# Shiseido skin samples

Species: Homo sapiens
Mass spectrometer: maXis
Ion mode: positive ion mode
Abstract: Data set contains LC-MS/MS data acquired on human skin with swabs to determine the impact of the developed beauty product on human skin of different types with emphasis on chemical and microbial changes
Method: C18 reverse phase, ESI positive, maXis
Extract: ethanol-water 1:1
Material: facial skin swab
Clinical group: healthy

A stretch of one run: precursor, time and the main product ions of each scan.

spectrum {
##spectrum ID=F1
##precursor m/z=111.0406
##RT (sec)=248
Mass,Relative
109.0396,0.33
100.0309,0.61
99.0147,0.27
97.0291,1.00
96.0069,0.30
91.0290,0.24
90.0129,0.28
89.0260,0.05
88.0237,0.54
87.0038,0.21
79.0181,0.49
}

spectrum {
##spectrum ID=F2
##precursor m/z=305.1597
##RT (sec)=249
Mass,Relative
305.1588,1.00
303.2323,0.05
303.1524,0.06
297.9063,0.10
292.9088,0.07
286.9322,0.15
270.9141,0.08
259.2035,0.09
244.0882,0.07
239.8990,0.07
237.8155,0.03
237.0955,0.07
233.0703,0.05
223.0575,0.05
221.1473,0.09
213.9353,0.02
213.8353,0.01
199.0392,0.08
189.0437,0.11
137.0621,0.07
}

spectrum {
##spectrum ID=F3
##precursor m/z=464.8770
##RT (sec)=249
Mass,Relative
464.8708,0.77
448.8675,0.61
446.8586,0.96
428.8541,0.83
412.8343,0.41
410.8390,0.48
391.2621,0.40
385.2933,0.32
380.3110,0.47
375.8052,0.55
374.8170,0.43
368.8806,1.00
357.8689,0.41
356.8105,0.47
350.8758,0.50
348.1154,0.39
333.8661,0.42
332.8629,0.48
329.8785,0.42
320.9959,0.49
291.8884,0.32
290.8933,0.38
237.1363,0.37
221.1357,0.36
214.9298,0.34
183.0778,0.45
133.0865,0.51
117.0947,0.39
}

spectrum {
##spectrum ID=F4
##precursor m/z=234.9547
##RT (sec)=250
Mass,Relative
225.0658,0.20
223.0762,0.32
219.9968,0.38
219.0641,0.52
218.9328,0.34
216.9445,0.34
214.9422,0.32
214.9187,0.49
202.9523,0.24
198.9316,1.00
193.9593,0.08
180.9153,0.05
142.0576,0.34
95.0853,0.17
}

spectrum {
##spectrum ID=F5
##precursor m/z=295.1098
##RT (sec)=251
Mass,Relative
277.9431,0.14
277.1826,0.09
276.1483,0.14
275.9145,0.12
264.0157,0.13
260.9157,0.14
260.1145,0.13
255.1297,0.11
250.9335,0.10
249.2207,0.12
243.9152,0.16
241.1326,0.32
226.8891,0.16
225.1095,0.18
224.1329,0.19
223.1228,1.00
221.1011,0.04
214.9246,0.08
205.1073,0.35
205.0129,0.08
193.0777,0.13
187.0747,0.13
171.0672,0.18
165.1283,0.10
152.1190,0.12
140.0371,0.14
133.1015,0.14
116.1066,0.13
}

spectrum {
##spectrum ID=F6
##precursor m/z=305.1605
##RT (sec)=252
Mass,Relative
305.1596,1.00
303.1422,0.09
301.8195,0.05
297.9047,0.07
287.0299,0.02
286.9310,0.24
271.9554,0.11
268.9163,0.07
268.1202,0.05
254.8770,0.06
251.0778,0.05
247.1283,0.07
240.8909,0.04
232.1245,0.03
225.0718,0.06
210.9716,0.08
209.0801,0.06
205.0418,0.07
202.1027,0.08
192.9827,0.06
116.0574,0.06
95.0862,0.06
}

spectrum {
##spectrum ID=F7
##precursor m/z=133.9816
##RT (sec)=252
Mass,Relative
133.9810,1.00
115.9652,0.28
113.0372,0.27
106.9685,0.40
96.9907,0.20
}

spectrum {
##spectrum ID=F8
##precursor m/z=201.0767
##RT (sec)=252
Mass,Relative
201.0740,1.00
199.0347,0.18
194.0577,0.14
184.9689,0.22
183.1496,0.11
182.9772,0.06
174.9839,0.12
174.9500,0.17
166.9564,0.30
159.9712,0.12
141.1250,0.15
}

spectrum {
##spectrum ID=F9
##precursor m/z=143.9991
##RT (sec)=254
Mass,Relative
138.1268,0.28
135.9727,0.33
134.9799,0.49
133.9799,1.00
126.9913,0.25
120.9849,0.35
106.9609,0.09
102.9729,0.70
98.0256,0.34
88.9535,0.41
84.9592,0.73
}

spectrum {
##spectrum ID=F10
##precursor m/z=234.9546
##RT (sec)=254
Mass,Relative
234.9541,1.00
226.8366,0.02
225.9072,0.12
216.9465,0.12
216.2035,0.05
215.9379,0.16
207.1106,0.18
198.9274,0.12
191.0584,0.09
189.0546,0.03
181.0394,0.15
179.0379,0.08
167.0371,0.14
163.0599,0.19
152.0426,0.10
99.9909,0.22
}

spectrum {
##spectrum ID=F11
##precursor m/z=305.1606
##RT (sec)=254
Mass,Relative
305.1573,1.00
303.1814,0.04
301.0805,0.05
290.9018,0.07
289.1853,0.05
277.1491,0.10
276.9443,0.07
273.0701,0.04
271.1543,0.03
269.9236,0.06
268.9197,0.10
267.0915,0.05
260.1118,0.05
249.0664,0.05
247.1897,0.03
240.9123,0.09
236.8642,0.04
202.1095,0.08
201.0069,0.05
191.0126,0.05
87.0435,0.04
}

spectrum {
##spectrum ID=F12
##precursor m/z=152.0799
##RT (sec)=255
Mass,Relative
150.0801,0.61
135.0644,0.62
133.0805,0.50
129.0688,1.00
125.0026,0.46
98.9887,0.63
}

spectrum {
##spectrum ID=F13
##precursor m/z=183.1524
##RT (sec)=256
Mass,Relative
183.1509,0.66
179.1081,0.16
172.9682,0.82
172.0559,0.27
165.1374,1.00
161.0673,0.43
159.9658,0.32
159.9458,0.71
156.1386,0.19
151.9916,0.24
146.9979,0.37
141.9702,0.23
139.9320,0.08
138.9607,0.20
138.1286,0.46
133.9780,0.41
}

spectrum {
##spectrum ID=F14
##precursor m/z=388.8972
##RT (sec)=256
Mass,Relative
388.8947,1.00
386.6671,0.22
376.1871,0.26
371.8743,0.28
371.2092,0.23
370.8824,0.84
360.8909,0.29
350.8747,0.38
348.1032,0.34
346.4102,0.27
338.8834,0.38
332.8606,0.32
316.8903,0.29
316.8492,0.29
315.8487,0.37
314.8462,0.27
313.3829,0.27
310.9044,0.31
298.8704,0.31
296.8507,0.27
252.2000,0.35
251.9054,0.24
234.9508,0.22
210.0190,0.31
203.9134,0.31
202.1079,0.22
116.0187,0.29
95.0834,0.26
}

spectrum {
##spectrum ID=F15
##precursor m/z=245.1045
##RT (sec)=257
Mass,Relative
245.1015,1.00
237.1125,0.07
230.9237,0.12
217.1193,0.12
209.0499,0.07
207.9930,0.11
196.9333,0.10
195.9043,0.10
175.0941,0.03
169.1593,0.09
125.0925,0.09
}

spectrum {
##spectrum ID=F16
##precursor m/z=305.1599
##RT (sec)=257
Mass,Relative
305.1583,1.00
303.1862,0.09
303.1532,0.10
303.1060,0.07
298.9562,0.07
285.0976,0.08
283.1395,0.04
271.9304,0.13
253.9046,0.09
250.9152,0.11
240.9263,0.06
240.0492,0.10
231.0806,0.04
205.1790,0.07
171.1384,0.09
166.9977,0.08
123.0838,0.09
}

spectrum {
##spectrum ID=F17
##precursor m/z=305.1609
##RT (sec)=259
Mass,Relative
305.1593,1.00
303.2319,0.08
303.1914,0.04
303.1278,0.06
289.1615,0.05
286.9389,0.12
285.3117,0.07
277.2681,0.03
268.9202,0.06
266.9524,0.05
264.8931,0.10
248.8905,0.10
229.9379,0.05
227.0539,0.05
150.0628,0.08
107.0796,0.01
}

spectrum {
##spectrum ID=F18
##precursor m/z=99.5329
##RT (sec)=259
Mass,Relative
97.0298,0.55
90.9366,0.11
88.0232,1.00
79.0210,0.43
75.9729,0.17
}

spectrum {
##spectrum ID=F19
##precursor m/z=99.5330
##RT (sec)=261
Mass,Relative
97.0293,0.56
88.1218,0.14
88.0597,0.05
88.0231,1.00
87.0120,0.09
82.0203,0.14
81.0008,0.18
79.0185,0.27
}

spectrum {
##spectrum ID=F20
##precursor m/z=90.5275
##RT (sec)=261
Mass,Relative
88.0241,1.00
79.5190,0.10
}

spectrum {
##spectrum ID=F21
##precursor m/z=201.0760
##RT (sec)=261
Mass,Relative
201.0742,1.00
193.9520,0.16
184.9690,0.34
184.2075,0.07
183.1361,0.05
183.1079,0.04
183.0456,0.05
182.9484,0.14
175.9312,0.09
166.9661,0.08
163.1440,0.15
131.9737,0.07
85.1099,0.04
}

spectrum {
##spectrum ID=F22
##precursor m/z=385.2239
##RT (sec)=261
Mass,Relative
385.2225,1.00
369.8807,0.10
369.2765,0.08
367.2404,0.07
350.8632,0.07
346.8828,0.09
343.1799,0.06
341.2604,0.07
332.3556,0.08
320.8824,0.15
314.8437,0.10
308.9062,0.11
298.1065,0.07
285.0948,0.10
282.2390,0.06
267.1627,0.09
264.8423,0.08
262.8434,0.12
250.8852,0.11
243.8687,0.11
217.0991,0.08
195.0653,0.07
182.1280,0.08
173.1208,0.09
157.0884,0.08
155.9915,0.11
152.0566,0.11
103.0752,0.09
}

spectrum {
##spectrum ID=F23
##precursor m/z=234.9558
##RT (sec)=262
Mass,Relative
234.9534,1.00
233.0698,0.16
219.0636,0.20
216.0413,0.18
214.0287,0.22
209.9526,0.27
199.9326,0.17
171.0757,0.14
164.9293,0.12
153.1118,0.18
}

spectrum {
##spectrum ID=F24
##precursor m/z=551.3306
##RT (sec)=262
Mass,Relative
549.3008,0.66
548.3146,0.54
512.4420,0.28
510.8112,0.29
494.3861,0.27
403.7859,0.27
343.2126,0.24
322.3774,0.33
318.6678,0.29
315.8591,0.29
303.1163,0.26
302.8674,0.33
293.1450,0.27
287.1467,0.25
283.1607,0.30
279.8240,0.26
272.8874,0.46
266.1696,0.46
265.1747,0.30
251.0909,0.26
186.1193,0.32
177.1118,0.61
151.0899,0.26
133.0872,1.00
133.0657,0.30
109.0640,0.31
103.0754,0.36
89.0619,0.32
}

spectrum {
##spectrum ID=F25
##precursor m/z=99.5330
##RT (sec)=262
Mass,Relative
97.0305,0.50
88.0243,1.00
87.0045,0.37
79.0196,0.42
}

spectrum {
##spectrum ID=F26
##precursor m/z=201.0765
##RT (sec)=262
Mass,Relative
201.0735,1.00
194.9868,0.11
194.8116,0.03
191.9394,0.16
185.2150,0.10
182.9775,0.08
181.0069,0.13
174.9885,0.11
115.0238,0.13
}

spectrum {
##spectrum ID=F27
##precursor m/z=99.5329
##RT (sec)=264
Mass,Relative
97.0290,0.54
88.0245,1.00
80.9928,0.11
79.0188,0.58
}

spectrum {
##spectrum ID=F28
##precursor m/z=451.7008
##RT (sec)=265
Mass,Relative
449.2820,0.35
449.0219,0.14
442.1998,0.20
440.6880,0.85
440.1884,1.00
434.8036,0.13
431.6846,0.27
431.1828,0.26
407.3246,0.13
394.8543,0.13
368.0358,0.16
367.0156,0.20
352.1884,0.16
311.1933,0.14
275.0093,0.53
237.0996,0.13
232.9984,0.24
223.0207,0.13
219.0659,0.14
205.0024,0.15
194.9987,0.12
186.9916,0.25
181.0356,0.12
173.1300,0.14
152.9851,0.23
146.0983,0.14
103.0752,0.22
91.0563,0.16
}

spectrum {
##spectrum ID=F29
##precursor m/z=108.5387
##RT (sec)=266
Mass,Relative
100.0290,1.00
98.0153,0.26
97.0306,0.97
91.0260,0.43
90.9506,0.31
88.0271,0.54
79.0193,0.40
78.0023,0.37
}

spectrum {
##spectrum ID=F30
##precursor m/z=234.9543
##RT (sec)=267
Mass,Relative
234.9532,1.00
226.0927,0.22
219.9721,0.29
216.9379,0.17
216.0311,0.22
208.0599,0.19
188.7721,0.05
176.1259,0.23
99.1198,0.26
}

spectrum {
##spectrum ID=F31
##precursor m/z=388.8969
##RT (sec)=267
Mass,Relative
388.8936,1.00
387.2777,0.17
387.2536,0.12
387.1553,0.12
386.8688,0.11
380.1533,0.11
371.8882,0.11
370.8815,0.26
369.8723,0.11
368.8821,0.42
359.8977,0.14
354.8734,0.17
352.8661,0.14
350.8750,0.21
350.2135,0.18
332.8559,0.21
329.2298,0.12
328.8716,0.16
328.1508,0.14
316.8520,0.18
292.8992,0.28
284.0611,0.11
276.1364,0.14
265.8580,0.16
238.9866,0.13
229.1418,0.23
187.9106,0.11
166.0819,0.12
}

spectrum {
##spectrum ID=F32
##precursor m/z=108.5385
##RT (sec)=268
Mass,Relative
99.0124,0.59
98.0180,0.27
97.0290,0.98
91.0246,0.58
89.9567,0.49
89.0294,0.80
87.0027,1.00
}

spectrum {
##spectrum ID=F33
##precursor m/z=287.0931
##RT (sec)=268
Mass,Relative
287.0891,0.63
280.7504,0.01
279.9140,0.02
271.1693,0.03
270.2460,0.17
270.2189,0.06
269.9127,0.04
268.8961,0.07
267.9258,0.05
267.0270,0.08
264.9061,0.07
241.0346,0.05
239.9265,0.02
228.2353,0.11
227.1568,0.08
226.2173,1.00
210.8741,0.07
191.1705,0.06
185.8977,0.08
134.0727,0.08
121.9163,0.02
}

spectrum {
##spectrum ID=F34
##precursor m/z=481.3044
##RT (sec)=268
Mass,Relative
479.7730,0.41
479.4150,0.36
477.2549,0.40
466.8669,0.38
465.8731,0.42
457.4385,0.44
447.2742,0.37
446.8738,0.70
428.8497,0.56
419.4720,0.34
414.2026,0.39
398.8074,0.34
328.4084,0.35
309.8745,0.34
283.1683,0.34
280.2627,0.34
233.0683,0.52
181.0489,0.36
177.1123,0.51
173.1357,0.38
166.0875,0.36
158.0945,0.44
155.0958,0.41
147.1046,0.39
117.0865,0.35
91.0537,0.37
89.0626,1.00
87.0392,0.44
}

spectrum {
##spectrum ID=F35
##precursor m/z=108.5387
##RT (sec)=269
Mass,Relative
103.0061,0.20
102.0340,0.45
97.0278,1.00
90.9481,0.34
89.9667,0.28
88.0228,0.39
87.0083,0.64
}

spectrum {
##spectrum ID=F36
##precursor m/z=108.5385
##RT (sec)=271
Mass,Relative
97.0328,0.43
88.0247,1.00
79.0188,0.44
78.9902,0.38
}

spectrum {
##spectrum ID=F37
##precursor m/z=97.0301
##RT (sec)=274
Mass,Relative
80.9918,1.00
78.9972,0.86
}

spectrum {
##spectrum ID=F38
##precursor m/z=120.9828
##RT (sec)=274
Mass,Relative
120.9798,0.18
102.9717,0.36
102.0134,0.05
84.9604,1.00
}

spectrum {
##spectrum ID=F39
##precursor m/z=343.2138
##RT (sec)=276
Mass,Relative
343.2142,0.15
341.2442,0.04
337.6642,0.05
328.2108,0.04
326.9196,0.03
317.2193,0.05
312.9024,0.03
302.1961,0.03
301.9140,0.06
284.8849,0.04
271.1517,0.03
265.1176,0.03
257.1455,0.03
254.8772,0.04
249.1098,0.04
242.2352,0.03
241.2350,0.10
240.2964,0.04
240.2330,1.00
235.0750,0.05
233.1029,0.04
227.2241,0.04
226.2169,0.05
224.1143,0.05
222.1210,0.05
207.0474,0.03
202.1080,0.04
165.0646,0.05
}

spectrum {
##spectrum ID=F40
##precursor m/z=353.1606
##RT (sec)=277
Mass,Relative
353.1557,1.00
351.2648,0.07
351.2149,0.12
345.1651,0.07
336.9071,0.05
335.8629,0.07
332.7007,0.08
332.2046,0.09
324.3842,0.07
312.3461,0.10
308.9167,0.06
304.9028,0.12
293.1779,0.05
251.0850,0.06
240.2324,0.05
238.0677,0.02
222.9059,0.02
221.0701,0.08
209.0685,0.06
182.9348,0.03
157.0827,0.08
149.0628,0.06
111.0505,0.10
}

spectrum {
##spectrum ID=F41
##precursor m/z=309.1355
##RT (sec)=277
Mass,Relative
309.1339,1.00
307.1886,0.47
307.0955,0.44
307.0655,0.36
301.1276,0.26
296.1947,0.25
294.3369,0.20
291.9123,0.33
291.1149,0.26
290.9090,0.40
289.1010,0.32
287.1093,0.31
286.8994,0.18
285.9414,0.19
281.8989,0.41
279.1039,0.26
269.9202,0.33
259.9068,0.34
254.8734,0.38
229.1649,0.32
216.1248,0.40
212.9185,0.33
202.0112,0.37
196.9148,0.20
191.0627,0.26
169.0865,0.31
125.0971,0.56
123.1193,0.28
}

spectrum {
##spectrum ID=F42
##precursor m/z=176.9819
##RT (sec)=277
Mass,Relative
176.9813,1.00
162.9701,0.43
97.9686,0.32
}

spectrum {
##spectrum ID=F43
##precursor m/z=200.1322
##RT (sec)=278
Mass,Relative
200.1308,1.00
191.1214,0.36
180.1344,0.10
177.9689,0.07
170.9718,0.10
165.0110,0.12
162.9973,0.08
98.9762,0.10
}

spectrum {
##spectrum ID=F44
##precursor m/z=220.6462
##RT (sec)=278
Mass,Relative
218.9518,0.03
218.1407,0.40
211.1294,0.01
210.1388,0.06
209.8093,0.02
209.1367,0.73
206.1230,0.06
204.9627,0.06
203.0944,0.05
202.9469,0.03
202.1862,0.02
201.8869,0.02
200.2397,0.06
200.1646,0.04
200.1317,1.00
192.0746,0.05
191.1277,0.38
178.0401,0.05
149.0255,0.08
119.0029,0.05
113.9653,0.04
98.9893,0.05
98.9746,0.03
}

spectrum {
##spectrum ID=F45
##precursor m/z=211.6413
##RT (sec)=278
Mass,Relative
209.1327,0.56
209.0699,0.05
208.9642,0.04
206.9871,0.07
206.0374,0.03
202.1283,0.07
201.1290,0.08
200.9468,0.06
200.2189,0.09
200.1305,1.00
198.1344,0.08
191.9121,0.03
191.1260,0.54
182.0886,0.04
176.1090,0.07
166.9323,0.05
160.0251,0.07
159.0560,0.06
142.0165,0.05
102.9746,0.05
98.9762,0.23
97.1040,0.05
85.9885,0.04
}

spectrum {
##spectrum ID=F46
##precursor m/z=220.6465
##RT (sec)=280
Mass,Relative
218.1378,0.33
211.1145,0.04
209.9477,0.28
200.9400,0.39
200.1302,1.00
195.9095,0.16
191.1229,0.13
189.0086,0.31
184.9709,0.23
167.9957,0.25
161.0977,0.28
149.0266,0.47
138.0305,0.25
108.0429,0.30
90.9784,0.30
}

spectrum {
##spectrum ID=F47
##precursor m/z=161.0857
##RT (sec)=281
Mass,Relative
161.0851,0.60
158.0585,0.25
156.0301,0.15
154.0518,0.04
152.0807,0.49
150.0731,0.33
149.0112,0.16
148.1938,0.23
143.9966,1.00
141.9566,0.23
139.0496,0.18
132.9774,0.13
126.0320,0.26
125.9899,0.39
120.9819,0.25
102.9736,0.48
84.9659,0.38
}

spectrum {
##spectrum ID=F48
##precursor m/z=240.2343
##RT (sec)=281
Mass,Relative
240.2339,1.00
231.8822,0.07
230.9337,0.06
223.1244,0.06
221.1516,0.05
220.0943,0.06
218.1071,0.02
211.1284,0.06
211.0484,0.13
207.0376,0.06
205.0706,0.01
200.0013,0.06
189.9176,0.01
185.9303,0.07
185.1361,0.04
182.9370,0.05
166.0790,0.08
133.0896,0.08
128.0403,0.07
}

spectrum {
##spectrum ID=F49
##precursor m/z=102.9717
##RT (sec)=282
Mass,Relative
88.0247,0.68
84.9609,1.00
}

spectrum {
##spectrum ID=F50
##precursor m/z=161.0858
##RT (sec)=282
Mass,Relative
161.0846,1.00
159.1413,0.58
143.9951,0.44
138.9874,0.79
95.9983,0.10
85.0049,0.31
84.9568,0.93
}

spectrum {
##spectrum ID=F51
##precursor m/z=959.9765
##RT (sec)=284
Mass,Relative
959.9630,1.00
958.3107,0.22
942.0010,0.17
901.4001,0.18
897.9571,0.29
860.3718,0.19
838.2893,0.21
825.9959,0.22
825.4443,0.22
816.6665,0.16
792.0196,0.26
786.4172,0.16
770.6193,0.17
755.7267,0.18
730.3785,0.15
693.3986,0.16
646.9001,0.15
637.1640,0.19
596.3726,0.18
546.2623,0.15
472.8470,0.19
455.1427,0.17
390.1809,0.15
354.2513,0.14
309.1879,0.18
294.1732,0.21
261.1550,0.15
225.0733,0.16
}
